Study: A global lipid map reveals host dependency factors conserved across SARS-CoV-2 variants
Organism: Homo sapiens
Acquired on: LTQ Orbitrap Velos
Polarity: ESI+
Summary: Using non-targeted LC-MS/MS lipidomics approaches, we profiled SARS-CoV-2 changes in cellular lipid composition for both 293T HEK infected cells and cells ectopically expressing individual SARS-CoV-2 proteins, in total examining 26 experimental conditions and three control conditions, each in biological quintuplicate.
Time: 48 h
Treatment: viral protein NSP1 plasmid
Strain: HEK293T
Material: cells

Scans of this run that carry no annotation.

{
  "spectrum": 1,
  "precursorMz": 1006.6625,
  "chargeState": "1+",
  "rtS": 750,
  "moz": [471.2276, 506.1658, 543.3475, 592.0461, 599.5992, 637.5412, 653.3808, 691.1129, 709.1934, 723.3945, 747.4486, 762.8666, 764.5234, 765.4448, 803.6953, 819.6443, 821.0008, 862.5998, 878.8265, 889.1184, 919.5945, 921.7418, 935.0264, 945.1254, 946.9492, 948.7955, 972.3864, 988.9578],
  "intensity": [9, 5, 16, 6, 20, 7, 7, 11, 59, 7, 12, 6, 49, 100, 11, 11, 41, 6, 6, 8, 5, 7, 5, 12, 11, 7, 7, 22]
}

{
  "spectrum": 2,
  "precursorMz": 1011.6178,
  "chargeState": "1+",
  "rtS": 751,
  "moz": [433.4786, 509.3998, 599.1647, 655.3065, 718.4738, 733.6808, 734.6236, 793.7482, 806.5129, 899.7321, 921.7642, 922.6252, 926.3240, 929.5037, 949.6152, 951.8475, 968.9721, 994.6824],
  "intensity": [4, 5, 6, 7, 7, 100, 11, 6, 4, 44, 57, 9, 10, 6, 4, 10, 9, 5]
}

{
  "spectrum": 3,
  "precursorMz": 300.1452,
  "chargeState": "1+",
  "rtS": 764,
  "moz": [111.1491, 129.1488, 165.0628, 184.1110, 216.0773, 226.2580, 254.2868, 272.2308, 281.3041, 282.3518, 283.3223],
  "intensity": [16, 11, 8, 11, 3, 11, 14, 3, 4, 78, 100]
}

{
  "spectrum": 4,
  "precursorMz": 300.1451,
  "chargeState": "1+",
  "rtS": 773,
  "moz": [151.1765, 155.9628, 172.8176, 227.9949, 268.2666, 282.2438, 298.2897, 300.1453],
  "intensity": [1, 1, 1, 1, 1, 1, 1, 100]
}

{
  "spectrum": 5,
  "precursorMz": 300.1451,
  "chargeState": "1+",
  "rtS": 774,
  "moz": [135.0757, 173.1671, 194.2448, 198.9927, 214.9555, 240.1942, 242.2043, 243.1775, 265.1562, 269.2114, 273.2863, 282.3113, 283.2170],
  "intensity": [15, 14, 4, 6, 7, 10, 5, 4, 15, 21, 17, 82, 100]
}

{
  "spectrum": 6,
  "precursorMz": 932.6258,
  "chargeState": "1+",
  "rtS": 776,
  "moz": [219.1683, 247.1956, 259.1569, 304.1130, 528.5102, 530.4022, 584.6074, 596.1988, 605.3093, 640.6735, 744.9096, 756.5489, 787.6925, 816.6080, 819.7109, 822.9069, 825.8828, 843.7623, 845.7285, 847.4340, 848.7675, 850.6190, 872.7336, 883.0031, 900.6567, 912.3737, 913.6713, 915.0701],
  "intensity": [19, 25, 25, 9, 32, 16, 14, 28, 9, 20, 7, 13, 63, 6, 13, 6, 12, 19, 28, 53, 12, 15, 88, 40, 100, 10, 17, 11]
}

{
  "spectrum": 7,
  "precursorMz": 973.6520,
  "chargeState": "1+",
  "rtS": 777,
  "moz": [262.1771, 278.8257, 327.1356, 331.3872, 463.2170, 555.3654, 599.2845, 617.2187, 675.4691, 695.1041, 806.6137, 832.3845, 833.7814, 851.5219, 858.9714, 881.5930, 882.4949, 888.0765, 891.0657, 913.5612, 915.6761, 937.4529, 948.0617, 955.5470],
  "intensity": [8, 4, 4, 3, 17, 100, 7, 67, 9, 4, 3, 8, 8, 4, 4, 6, 8, 4, 14, 16, 9, 9, 7, 32]
}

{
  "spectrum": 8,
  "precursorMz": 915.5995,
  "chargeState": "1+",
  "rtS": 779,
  "moz": [207.2060, 353.2211, 497.1859, 511.2380, 539.3670, 587.3887, 609.4232, 611.0606, 637.1375, 661.2793, 669.9929, 735.3436, 765.4442, 768.5504, 791.8416, 819.4276, 821.2901, 830.4860, 833.7565, 841.6972, 843.6874, 855.6367, 857.5814, 869.6594, 873.1526, 886.1004, 897.7576, 898.6542],
  "intensity": [66, 22, 40, 38, 25, 34, 81, 65, 18, 25, 22, 29, 19, 26, 80, 59, 35, 100, 26, 34, 63, 49, 38, 66, 35, 22, 28, 63]
}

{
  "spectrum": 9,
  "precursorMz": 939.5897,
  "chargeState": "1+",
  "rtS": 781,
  "moz": [631.4842, 637.4564, 638.5300, 639.5024, 659.5244, 660.4763, 661.4502, 662.5058],
  "intensity": [15, 7, 19, 10, 10, 22, 100, 7]
}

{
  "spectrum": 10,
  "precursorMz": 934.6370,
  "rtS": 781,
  "moz": [301.3449, 527.3928, 628.9554, 634.5131, 639.3698, 657.3775, 675.4401, 692.7482, 693.4640, 715.5241, 731.4260, 742.9519, 746.5884, 748.3481, 749.3771, 787.6214, 793.5352, 803.6239, 818.4446, 849.5427, 852.5354, 861.3589, 869.9661, 874.5223, 878.2222, 884.7675, 892.7770, 917.6880],
  "intensity": [13, 21, 8, 7, 19, 11, 31, 15, 9, 7, 27, 7, 6, 50, 100, 28, 7, 7, 16, 8, 41, 7, 12, 17, 9, 11, 6, 9]
}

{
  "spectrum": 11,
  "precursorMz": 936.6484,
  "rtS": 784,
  "moz": [259.1592, 370.4030, 528.4672, 635.4506, 636.5745, 637.5338, 657.2809, 658.4410, 659.4588, 660.4383, 694.3304, 695.5134, 732.5000, 733.5806, 749.6257, 750.5010, 751.5118, 769.5907, 788.6774, 789.5211, 806.3678, 807.3653, 845.5378, 851.5471, 878.7644, 891.7631, 901.5621, 918.7402],
  "intensity": [19, 16, 14, 15, 30, 52, 22, 31, 55, 84, 13, 27, 43, 26, 37, 83, 85, 14, 13, 39, 18, 57, 22, 100, 34, 17, 50, 29]
}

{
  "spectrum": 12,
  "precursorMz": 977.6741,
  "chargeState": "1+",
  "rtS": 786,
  "moz": [323.2787, 487.2907, 555.6141, 613.3977, 617.2755, 639.6920, 647.5121, 669.2231, 671.3698, 679.6358, 685.5069, 701.5261, 717.5327, 740.6924, 749.7808, 787.6657, 833.9811, 835.6672, 845.9403, 892.2699, 895.6448, 907.8677, 917.9576, 919.4099, 920.6120, 949.7089, 950.4497, 959.6177],
  "intensity": [14, 20, 19, 22, 12, 37, 14, 18, 17, 15, 100, 12, 100, 18, 15, 11, 25, 11, 19, 41, 19, 39, 32, 26, 23, 16, 38, 41]
}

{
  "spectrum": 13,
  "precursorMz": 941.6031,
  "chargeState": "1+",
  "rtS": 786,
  "moz": [631.4973, 632.5140, 633.6340, 640.5525, 661.5244, 662.5446, 663.5433],
  "intensity": [4, 11, 3, 3, 36, 100, 32]
}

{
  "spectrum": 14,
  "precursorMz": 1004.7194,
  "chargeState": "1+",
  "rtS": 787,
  "moz": [563.7669, 569.4994, 617.4261, 637.3051, 639.7512, 653.4078, 675.4687, 704.6184, 722.6702, 749.2032, 763.2774, 775.6389, 791.4852, 819.4259, 851.5902, 920.0644, 922.8456, 930.5132, 945.9634, 948.3632, 959.7443, 960.3866, 961.9746, 981.8592, 986.2587, 986.9280, 987.6669, 995.1646],
  "intensity": [21, 19, 30, 29, 53, 23, 21, 53, 26, 24, 25, 48, 38, 25, 50, 51, 85, 23, 18, 22, 31, 32, 27, 29, 91, 55, 100, 31]
}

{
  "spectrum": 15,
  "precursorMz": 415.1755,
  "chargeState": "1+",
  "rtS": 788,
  "moz": [107.0670, 119.1134, 148.9926, 159.1057, 161.0707, 171.0933, 173.1940, 179.1481, 185.1414, 187.1395, 189.1312, 201.1172, 203.2421, 213.1864, 219.1316, 231.1227, 249.1361, 267.3241, 309.1923, 357.1593, 367.3331, 396.4033, 397.2307, 398.4197],
  "intensity": [71, 8, 13, 72, 9, 11, 4, 5, 7, 4, 8, 34, 3, 12, 50, 32, 79, 9, 100, 5, 4, 3, 8, 9]
}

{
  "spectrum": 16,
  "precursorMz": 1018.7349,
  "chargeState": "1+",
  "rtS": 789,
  "moz": [239.0118, 399.3640, 471.2466, 583.4336, 603.3426, 639.4536, 677.4592, 740.4811, 800.3576, 832.4260, 858.6243, 873.7638, 874.7283, 875.4384, 897.8656, 925.6321, 926.7051, 933.5939, 936.8256, 943.5423, 955.6292, 956.3930, 957.1597, 958.9954, 982.5217, 1000.5645, 1001.2698, 1011.2941],
  "intensity": [11, 31, 10, 21, 12, 22, 33, 71, 17, 12, 50, 12, 44, 21, 11, 14, 13, 22, 42, 11, 100, 26, 14, 16, 29, 32, 35, 27]
}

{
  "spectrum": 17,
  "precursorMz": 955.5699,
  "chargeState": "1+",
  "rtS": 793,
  "moz": [663.4927, 677.4450, 695.4337, 843.5347, 898.8254, 899.5762, 938.0410],
  "intensity": [4, 18, 11, 13, 22, 100, 4]
}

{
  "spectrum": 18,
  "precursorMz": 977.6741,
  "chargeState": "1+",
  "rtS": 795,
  "moz": [323.2084, 473.3445, 592.2065, 601.3406, 613.1188, 634.3566, 647.3953, 657.4377, 684.6210, 699.4292, 707.3418, 717.4012, 718.3694, 737.8148, 771.3689, 803.6824, 891.7169, 892.7620, 895.2306, 899.7792, 917.7407, 920.5967, 933.9895, 939.3571, 947.6172, 949.5432, 958.7740, 959.3936],
  "intensity": [24, 21, 26, 13, 14, 7, 16, 12, 12, 24, 26, 100, 13, 19, 15, 6, 33, 67, 44, 21, 56, 8, 26, 26, 16, 5, 46, 10]
}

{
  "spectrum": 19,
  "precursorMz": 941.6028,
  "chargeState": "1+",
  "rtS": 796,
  "moz": [631.4604, 632.3454, 633.5458, 661.6012, 662.4243, 663.4068, 856.5690],
  "intensity": [8, 16, 13, 37, 100, 100, 6]
}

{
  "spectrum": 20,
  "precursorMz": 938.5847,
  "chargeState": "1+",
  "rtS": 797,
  "moz": [299.2300, 630.5441, 637.4805, 638.5446, 659.4327, 660.4813, 661.4426, 662.5047, 720.6078, 896.6824],
  "intensity": [6, 11, 13, 19, 68, 100, 30, 52, 6, 12]
}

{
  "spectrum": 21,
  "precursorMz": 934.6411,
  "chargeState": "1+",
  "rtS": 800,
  "moz": [527.3378, 584.3952, 599.9998, 622.1718, 637.0422, 644.6937, 658.4562, 660.7856, 691.2719, 693.5255, 731.5374, 749.2217, 770.4750, 771.6825, 800.4693, 808.3083, 818.7071, 852.2392, 858.9322, 861.4964, 866.0438, 874.6597, 876.5341, 888.9274, 902.6140, 903.2943, 916.7997, 919.7880],
  "intensity": [31, 35, 18, 11, 17, 24, 10, 9, 9, 29, 37, 100, 8, 21, 17, 11, 26, 20, 13, 19, 51, 44, 19, 29, 56, 19, 40, 17]
}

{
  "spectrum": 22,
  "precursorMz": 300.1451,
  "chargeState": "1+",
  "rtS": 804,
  "moz": [91.0175, 117.1518, 155.1230, 200.1850, 239.2531, 240.2148, 258.2629, 272.2466, 282.3375, 283.3233],
  "intensity": [13, 10, 18, 12, 21, 9, 5, 21, 89, 100]
}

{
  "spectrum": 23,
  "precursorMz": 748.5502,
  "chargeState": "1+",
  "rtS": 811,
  "moz": [184.0572, 399.9659, 476.4557, 494.3885, 504.4180, 522.3630, 607.6478, 667.3136, 730.6034],
  "intensity": [89, 3, 23, 75, 36, 100, 4, 3, 12]
}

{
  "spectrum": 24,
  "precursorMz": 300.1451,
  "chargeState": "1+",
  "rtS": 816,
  "moz": [97.0977, 113.1030, 155.1688, 199.2375, 216.1880, 217.2211, 228.9448, 239.9346, 247.0837, 257.1924, 258.3004, 264.3074, 282.3361, 283.3022],
  "intensity": [5, 3, 12, 5, 4, 11, 6, 31, 13, 13, 35, 8, 43, 100]
}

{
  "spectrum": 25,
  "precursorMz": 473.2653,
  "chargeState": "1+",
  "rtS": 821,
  "moz": [119.0690, 145.0117, 172.1817, 173.1198, 174.1831, 177.2079, 179.1318, 241.2481, 258.2418, 259.2777, 267.3295, 269.2139, 307.0418, 339.3694, 343.0786, 345.2186, 347.0973, 357.1440, 377.1956, 390.9656, 392.0541, 405.0547, 412.9115, 417.3449, 443.4764, 455.3267, 456.4610, 461.3569],
  "intensity": [16, 9, 16, 17, 10, 11, 14, 6, 7, 8, 11, 13, 12, 7, 12, 7, 11, 20, 12, 38, 10, 48, 26, 29, 24, 100, 89, 9]
}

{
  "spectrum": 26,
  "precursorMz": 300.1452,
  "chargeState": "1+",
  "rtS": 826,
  "moz": [117.0483, 147.0473, 158.1956, 171.1860, 199.1015, 207.1876, 217.1422, 227.2653, 243.0582, 258.2483, 273.0180, 283.2929],
  "intensity": [4, 4, 4, 5, 12, 9, 5, 6, 3, 10, 5, 100]
}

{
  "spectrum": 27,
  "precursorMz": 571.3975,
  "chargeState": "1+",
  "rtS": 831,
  "moz": [123.1423, 202.9993, 269.7378, 284.3258, 309.1067, 319.2090, 321.0092, 322.9185, 355.8456, 372.2328, 379.3496, 385.4696, 412.4578, 428.3994, 429.3645, 436.7623, 453.3838, 483.3707, 488.1283, 497.2304, 503.1717, 511.2355, 513.4111, 515.3542, 539.3481, 553.4150, 554.5966, 562.9273],
  "intensity": [12, 19, 12, 10, 18, 10, 19, 11, 31, 19, 9, 13, 15, 41, 11, 100, 9, 13, 8, 23, 15, 14, 32, 10, 10, 48, 77, 28]
}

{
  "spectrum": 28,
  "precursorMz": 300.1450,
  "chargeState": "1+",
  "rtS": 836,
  "moz": [89.0295, 167.2106, 199.0815, 212.2168, 258.2758, 273.3119, 283.2894],
  "intensity": [10, 6, 5, 35, 11, 6, 100]
}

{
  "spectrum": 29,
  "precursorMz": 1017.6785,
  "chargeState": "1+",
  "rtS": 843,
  "moz": [269.1595, 301.1187, 366.9565, 368.1340, 443.3587, 548.3173, 679.2259, 718.0861, 791.2637, 813.7393, 836.5945, 872.3650, 877.5554, 901.6030, 932.7497, 935.4565, 936.5491, 943.5462, 956.3891, 957.6126, 959.2228, 959.8485, 960.5242, 982.9122, 987.0899, 988.3522, 999.8193, 1009.1472],
  "intensity": [15, 18, 13, 18, 12, 14, 37, 17, 13, 12, 12, 19, 20, 10, 71, 100, 21, 47, 23, 37, 29, 10, 18, 20, 23, 19, 24, 24]
}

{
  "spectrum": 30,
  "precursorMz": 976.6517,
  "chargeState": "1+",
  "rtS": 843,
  "moz": [457.2010, 513.2275, 563.3247, 569.4006, 619.3649, 621.4898, 622.5093, 623.3137, 625.3912, 677.0626, 678.5386, 679.3734, 681.5214, 731.3793, 733.8770, 734.6650, 735.3734],
  "intensity": [39, 12, 9, 19, 5, 11, 55, 100, 4, 4, 35, 53, 7, 6, 8, 13, 11]
}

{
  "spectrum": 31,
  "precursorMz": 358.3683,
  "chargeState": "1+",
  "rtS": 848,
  "moz": [88.1025, 106.0506, 145.1445, 179.0599, 284.3323, 339.3447, 340.4131, 341.3277],
  "intensity": [8, 8, 11, 3, 7, 15, 100, 30]
}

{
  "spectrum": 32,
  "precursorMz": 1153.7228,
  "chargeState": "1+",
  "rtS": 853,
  "moz": [509.3527, 684.6194, 751.6367, 789.7228, 799.4870, 842.7177, 865.6749, 866.3809, 946.5679, 1007.7358, 1009.2335, 1032.4087, 1055.8541, 1068.9493, 1069.5519, 1071.3436, 1072.0162, 1073.7589, 1093.6329, 1109.8933, 1131.7936, 1135.9116],
  "intensity": [31, 20, 63, 27, 100, 10, 63, 5, 84, 13, 4, 33, 37, 52, 31, 61, 9, 42, 27, 69, 36, 18]
}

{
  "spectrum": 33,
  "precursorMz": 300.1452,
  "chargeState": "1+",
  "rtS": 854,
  "moz": [98.0082, 109.1197, 167.9787, 178.0948, 182.1742, 200.2316, 207.2470, 227.2409, 239.2163, 241.1472, 242.0888, 243.2384, 255.1204, 264.2024, 269.3302, 273.2510, 281.1827, 282.3268, 283.2538],
  "intensity": [4, 11, 8, 20, 5, 19, 8, 24, 6, 8, 8, 13, 10, 12, 25, 4, 19, 100, 89]
}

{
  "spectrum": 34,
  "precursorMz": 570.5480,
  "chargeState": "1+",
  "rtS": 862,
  "moz": [121.1468, 123.0026, 125.1201, 135.1507, 137.0853, 149.1434, 163.1306, 207.1950, 225.1873, 272.2975, 330.3705, 371.2569, 496.7104, 511.6198, 514.6147, 552.2382, 553.5623],
  "intensity": [5, 4, 3, 8, 4, 5, 3, 10, 48, 100, 4, 10, 15, 3, 3, 4, 16]
}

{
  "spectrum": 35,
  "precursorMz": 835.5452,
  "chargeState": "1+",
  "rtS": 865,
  "moz": [265.9932, 570.5743, 592.5937, 690.5847, 737.6054],
  "intensity": [100, 50, 6, 23, 15]
}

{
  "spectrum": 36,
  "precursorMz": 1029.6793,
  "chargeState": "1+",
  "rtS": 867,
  "moz": [439.5067, 557.5548, 635.8974, 681.5956, 726.0150, 756.3563, 805.1199, 847.6663, 857.6680, 879.6174, 884.6679, 905.4827, 913.6517, 914.6243, 939.8454, 944.6151, 947.5062, 954.6031, 955.5995, 960.0317, 961.5737, 968.7409, 969.7249, 986.9653, 1000.5575, 1003.6696, 1013.5300, 1014.5181],
  "intensity": [21, 24, 32, 25, 29, 19, 35, 33, 40, 34, 41, 29, 19, 30, 59, 20, 68, 17, 17, 86, 100, 24, 26, 74, 30, 70, 55, 18]
}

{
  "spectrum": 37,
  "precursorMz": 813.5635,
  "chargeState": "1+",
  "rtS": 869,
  "moz": [184.1777, 317.3576, 474.3963, 502.4157, 570.6801, 593.6057, 610.5465, 657.8987, 668.3831, 672.4689, 684.5698, 698.8341, 701.0118, 712.5858, 715.7869, 731.3068, 732.3441, 739.4337, 752.2586, 754.6183, 755.6516, 770.8533, 777.9189, 779.7758, 784.0590, 794.1351, 795.7092, 796.7047],
  "intensity": [9, 10, 8, 9, 29, 7, 9, 8, 8, 11, 9, 8, 9, 12, 17, 15, 21, 41, 15, 16, 8, 16, 11, 10, 12, 20, 20, 100]
}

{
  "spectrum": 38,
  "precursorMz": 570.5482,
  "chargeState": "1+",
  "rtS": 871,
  "moz": [121.1579, 123.0367, 135.0925, 149.1460, 151.1389, 172.2080, 207.2285, 225.1560, 272.2980, 328.3506, 496.6573, 553.5252],
  "intensity": [5, 7, 9, 5, 5, 4, 3, 46, 100, 15, 13, 12]
}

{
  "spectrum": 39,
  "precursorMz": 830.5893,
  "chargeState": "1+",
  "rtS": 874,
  "moz": [184.0309, 266.0591, 283.0580, 310.3595, 463.3173, 569.5755, 570.6552, 571.5908, 612.0259, 623.6049, 645.5740, 675.7164, 676.8338, 684.6276, 729.5001, 743.5566, 745.1915, 746.0189, 749.0297, 756.4955, 769.9352, 771.5190, 773.6198, 800.7117, 811.8547, 812.6860, 813.5093, 830.5967],
  "intensity": [47, 40, 18, 23, 24, 46, 36, 72, 20, 24, 100, 24, 21, 30, 47, 54, 21, 31, 57, 21, 32, 26, 43, 20, 20, 61, 53, 52]
}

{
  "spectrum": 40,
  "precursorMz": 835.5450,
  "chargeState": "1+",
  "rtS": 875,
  "moz": [120.9662, 168.0268, 266.0040, 272.2991, 570.5491, 592.5403],
  "intensity": [12, 23, 100, 3, 27, 4]
}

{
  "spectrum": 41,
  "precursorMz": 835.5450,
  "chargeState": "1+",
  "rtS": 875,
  "moz": [266.0203, 570.6824, 592.5510, 593.5204, 650.5849, 690.5965, 737.7217, 775.4057, 817.6895],
  "intensity": [100, 53, 7, 4, 5, 14, 8, 4, 3]
}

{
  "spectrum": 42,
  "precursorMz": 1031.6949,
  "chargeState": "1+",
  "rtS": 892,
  "moz": [462.9721, 464.9830, 477.1053, 543.3354, 661.4130, 683.6138, 690.2684, 741.8939, 745.5176, 749.6973, 775.7695, 841.7342, 903.6387, 915.5449, 930.4316, 944.0748, 948.4529, 949.4306, 968.9703, 970.6020, 971.4811, 972.1754, 974.6110, 990.2923, 995.5903, 1004.2739, 1014.2448, 1014.8548],
  "intensity": [16, 39, 20, 19, 13, 30, 28, 16, 25, 49, 45, 11, 23, 100, 11, 20, 20, 47, 20, 59, 86, 18, 47, 20, 40, 17, 41, 43]
}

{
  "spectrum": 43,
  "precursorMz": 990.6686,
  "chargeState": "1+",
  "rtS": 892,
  "moz": [471.2380, 527.3206, 563.2478, 583.3959, 619.3597, 635.8129, 637.1484, 639.3241, 675.4050, 691.3092, 692.3449, 693.2236, 694.1130, 695.4380, 731.5388, 747.7944, 749.0711, 805.5340],
  "intensity": [35, 24, 6, 27, 5, 17, 100, 4, 7, 4, 22, 58, 4, 5, 6, 6, 30, 5]
}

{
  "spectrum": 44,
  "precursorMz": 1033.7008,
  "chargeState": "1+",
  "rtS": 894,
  "moz": [370.3453, 399.3026, 467.1106, 584.3893, 664.3420, 667.3435, 689.7353, 690.7711, 713.9474, 716.6639, 729.6034, 769.3749, 815.5937, 855.6790, 859.9283, 871.5107, 889.2875, 890.8026, 948.9465, 951.3093, 964.4340, 965.8170, 970.6781, 973.4487, 975.7079, 976.4398, 1016.3699, 1017.5620],
  "intensity": [22, 30, 55, 16, 29, 15, 16, 22, 25, 21, 17, 18, 21, 15, 14, 39, 30, 32, 17, 28, 21, 31, 22, 100, 17, 15, 16, 15]
}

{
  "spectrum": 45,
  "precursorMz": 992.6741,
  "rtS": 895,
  "moz": [471.2982, 472.3041, 473.3228, 527.3691, 528.3837, 529.3980, 564.3765, 583.4958, 584.6038, 585.3652, 635.1176, 636.2896, 637.3049, 638.2623, 639.2601, 692.9023, 693.7338, 694.5203, 695.3798, 696.2569, 697.6904, 733.5711, 748.8730, 749.8062, 750.6698, 751.5446, 807.4613, 975.8451],
  "intensity": [26, 34, 15, 10, 11, 7, 8, 11, 16, 11, 6, 12, 56, 100, 61, 21, 26, 57, 47, 9, 5, 6, 5, 14, 31, 14, 6, 5]
}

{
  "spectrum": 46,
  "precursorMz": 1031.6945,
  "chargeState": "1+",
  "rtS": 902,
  "moz": [355.2660, 451.1785, 457.5030, 559.5656, 635.3768, 675.1144, 720.1458, 796.0406, 843.8196, 853.4938, 879.5145, 881.7216, 888.5324, 905.3177, 913.5886, 915.8373, 928.6530, 936.7152, 946.7020, 948.7664, 949.7819, 971.2010, 972.3472, 985.6642, 993.5972, 995.5754, 1013.8923, 1014.7294],
  "intensity": [22, 28, 51, 28, 46, 39, 65, 49, 43, 37, 55, 26, 53, 41, 28, 33, 30, 33, 60, 57, 100, 27, 43, 69, 26, 50, 35, 26]
}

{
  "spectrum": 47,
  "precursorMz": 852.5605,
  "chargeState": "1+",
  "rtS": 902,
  "moz": [184.0737, 286.9906, 506.4517, 509.2062, 564.7277, 765.4427, 819.6181],
  "intensity": [100, 71, 3, 5, 3, 22, 4]
}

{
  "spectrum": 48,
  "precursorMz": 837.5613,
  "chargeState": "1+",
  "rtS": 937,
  "moz": [334.8050, 368.3715, 411.4781, 472.3974, 481.3063, 509.2598, 570.7172, 574.4349, 576.5587, 577.5215, 632.7095, 639.9180, 650.6647, 651.7978, 652.6205, 686.8145, 736.7995, 739.6583, 749.5833, 751.6406, 752.5134, 755.0432, 777.7908, 778.7161, 779.5828, 792.9437, 818.6533, 819.5997],
  "intensity": [6, 6, 5, 6, 6, 5, 6, 12, 6, 7, 5, 5, 11, 26, 100, 7, 6, 9, 9, 9, 10, 5, 5, 21, 8, 5, 5, 12]
}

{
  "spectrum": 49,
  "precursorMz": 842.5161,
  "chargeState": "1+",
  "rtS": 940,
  "moz": [265.9350, 577.5029, 599.5717, 697.4265, 744.5128],
  "intensity": [100, 53, 6, 22, 11]
}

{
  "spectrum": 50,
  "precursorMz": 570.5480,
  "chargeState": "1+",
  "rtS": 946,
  "moz": [121.0424, 123.1479, 135.0568, 137.1528, 151.1324, 153.0743, 172.1890, 207.1552, 225.1899, 254.2097, 271.2511, 272.3242, 328.3162, 496.6021],
  "intensity": [7, 4, 13, 7, 5, 3, 3, 5, 52, 20, 4, 100, 12, 12]
}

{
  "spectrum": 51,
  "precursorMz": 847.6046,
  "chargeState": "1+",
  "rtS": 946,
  "moz": [271.0413, 283.0885, 440.8961, 459.3875, 483.2559, 485.4055, 491.2280, 506.3215, 509.3201, 542.1265, 570.5598, 575.8211, 587.5494, 604.5610, 617.5294, 662.6705, 687.5107, 734.3730, 735.6952, 745.6992, 757.3969, 765.5718, 788.8620, 789.7233, 790.6549, 804.7922, 829.8210, 847.5963],
  "intensity": [20, 54, 73, 76, 65, 48, 25, 58, 100, 19, 22, 20, 47, 67, 25, 74, 24, 24, 29, 20, 33, 61, 60, 61, 20, 31, 91, 71]
}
